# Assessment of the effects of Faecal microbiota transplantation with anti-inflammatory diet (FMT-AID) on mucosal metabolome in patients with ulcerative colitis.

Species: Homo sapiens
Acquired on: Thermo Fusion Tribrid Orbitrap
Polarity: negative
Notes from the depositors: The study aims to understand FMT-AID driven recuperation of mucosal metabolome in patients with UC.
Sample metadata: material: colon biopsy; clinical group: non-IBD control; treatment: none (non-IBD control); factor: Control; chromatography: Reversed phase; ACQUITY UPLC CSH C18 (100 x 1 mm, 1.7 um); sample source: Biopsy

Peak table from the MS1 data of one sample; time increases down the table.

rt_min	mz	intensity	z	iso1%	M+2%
13.46	153.0556	6.6e3	-	-	-
13.46	492.8057	6.0e3	-	-	-
13.46	146.9317	5.5e3	-	-	-
13.46	293.1761	5.2e3	-	-	-
13.55	505.8362	7.1e3	-	-	-
13.55	314.8739	5.7e3	-	-	-
13.58	116.9304	1.7e4	-	-	-
13.58	174.0020	7.1e3	-	-	-
13.58	216.9190	6.5e3	-	-	-
13.61	91.0125	2.3e4	-	-	-
13.61	96.9493	1.1e4	-	-	-
13.61	233.9105	6.5e3	-	-	-
13.61	224.9993	6.5e3	-	-	-
13.64	195.0510	6.3e3	-	-	-
13.64	306.8588	5.8e3	-	-	-
13.67	91.0132	3.9e4	-	-	-
13.67	112.9722	6.3e3	-	-	-
13.70	333.8957	5.9e3	-	-	-
13.70	144.0301	5.7e3	-	-	-
13.73	161.0625	5.4e3	-	-	-
13.76	146.9232	2.4e4	-	-	-
13.76	174.9263	6.7e3	-	-	-
13.76	197.0819	6.3e3	-	-	-
13.76	271.2281	6.3e3	-	-	-
13.79	330.8994	5.9e3	-	-	-
13.88	243.8785	6.2e3	-	-	-
13.88	178.0509	5.7e3	-	-	-
13.91	91.0063	2.1e4	-	-	-
